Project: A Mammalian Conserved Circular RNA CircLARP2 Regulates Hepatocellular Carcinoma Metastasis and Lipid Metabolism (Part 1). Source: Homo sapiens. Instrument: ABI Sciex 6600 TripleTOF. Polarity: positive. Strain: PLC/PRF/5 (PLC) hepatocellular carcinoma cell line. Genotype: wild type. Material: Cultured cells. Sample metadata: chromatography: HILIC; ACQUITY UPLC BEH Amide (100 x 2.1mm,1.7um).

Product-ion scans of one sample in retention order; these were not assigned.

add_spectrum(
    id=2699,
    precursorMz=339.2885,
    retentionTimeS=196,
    mz_values=[339.293, 179.057, 177.041, 158.084, 134.052, 130.062, 121.106, 109.108, 98.100, 97.102, 97.063, 95.086, 93.071, 88.058, 85.098, 83.087, 83.082, 81.068, 71.050, 71.036, 69.071, 67.049, 57.070, 55.050],
    intensity_values=[666, 333, 666, 999, 333, 333, 333, 666, 333, 666, 333, 333, 666, 666, 666, 333, 666, 666, 333, 333, 999, 333, 666, 333]
)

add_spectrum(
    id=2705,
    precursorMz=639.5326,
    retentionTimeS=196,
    mz_values=[639.533, 625.521, 353.293, 339.314, 339.283, 203.170, 159.112, 157.104, 135.123, 135.107, 133.104, 133.094, 131.090, 131.085, 121.102, 119.093, 117.064, 109.099, 97.099, 97.060, 95.084, 85.100, 83.083, 81.072, 79.055, 71.081, 69.068, 67.051],
    intensity_values=[975, 999, 296, 145, 357, 145, 49, 49, 49, 49, 49, 49, 49, 97, 49, 97, 49, 49, 49, 49, 97, 49, 97, 97, 97, 49, 49, 49]
)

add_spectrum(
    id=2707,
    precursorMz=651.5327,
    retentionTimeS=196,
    mz_values=[651.540, 649.526, 649.483, 341.318, 267.261, 227.183, 201.158, 173.144, 145.105, 137.132, 135.118, 133.097, 131.091, 121.098, 117.070, 109.107, 105.066, 97.106, 95.078, 93.072, 91.056, 83.083, 81.066, 79.054, 71.083, 69.075, 67.050, 57.071],
    intensity_values=[999, 15, 15, 25, 20, 15, 15, 15, 15, 15, 15, 15, 25, 15, 15, 20, 15, 10, 20, 15, 20, 28, 20, 20, 15, 10, 15, 10]
)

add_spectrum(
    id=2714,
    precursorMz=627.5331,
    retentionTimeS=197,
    mz_values=[627.529, 341.307, 339.296, 269.220, 203.178, 119.087, 109.099, 107.086, 95.085, 91.054, 81.068],
    intensity_values=[999, 294, 47, 14, 31, 12, 21, 16, 23, 14, 16]
)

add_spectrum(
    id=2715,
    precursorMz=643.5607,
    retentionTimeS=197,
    mz_values=[643.566, 627.526, 395.301, 341.307, 341.281, 339.293, 339.275, 267.284, 265.243, 109.098, 105.071, 93.071, 81.069],
    intensity_values=[999, 698, 49, 121, 49, 73, 49, 49, 49, 49, 49, 49, 49]
)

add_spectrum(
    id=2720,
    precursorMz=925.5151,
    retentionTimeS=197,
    mz_values=[925.506, 922.657, 922.606, 909.629, 909.566, 909.523, 665.517, 649.512, 298.997, 298.970],
    intensity_values=[999, 25, 25, 25, 122, 98, 25, 25, 49, 25]
)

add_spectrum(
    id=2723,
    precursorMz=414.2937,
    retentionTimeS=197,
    mz_values=[396.185, 268.231, 240.230, 211.204, 147.108, 147.080, 130.048, 101.073, 84.040],
    intensity_values=[200, 400, 200, 400, 200, 599, 999, 200, 200]
)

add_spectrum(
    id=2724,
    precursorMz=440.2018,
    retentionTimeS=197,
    mz_values=[299.254, 257.136, 184.068, 104.104, 44.048],
    intensity_values=[57, 57, 999, 171, 114]
)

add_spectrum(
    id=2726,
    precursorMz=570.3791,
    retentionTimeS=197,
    mz_values=[570.378, 447.057, 371.238, 371.203, 184.078, 89.060],
    intensity_values=[294, 147, 147, 147, 999, 294]
)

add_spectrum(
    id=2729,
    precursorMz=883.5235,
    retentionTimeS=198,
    mz_values=[883.514, 880.726, 762.592, 641.532, 623.533, 623.512, 623.466, 606.544, 605.531, 577.535, 577.508, 339.280, 283.033],
    intensity_values=[999, 42, 42, 42, 84, 210, 127, 42, 42, 42, 84, 42, 84]
)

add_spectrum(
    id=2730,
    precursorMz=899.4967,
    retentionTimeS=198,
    mz_values=[899.487, 883.610, 883.547, 883.526, 639.530, 639.477, 639.459, 299.006, 298.980],
    intensity_values=[999, 92, 46, 138, 46, 46, 46, 92, 92]
)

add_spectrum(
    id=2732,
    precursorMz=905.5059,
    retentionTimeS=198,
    mz_values=[902.515, 628.529, 627.568, 627.540, 625.507, 600.496, 361.267],
    intensity_values=[65, 999, 129, 262, 65, 98, 65]
)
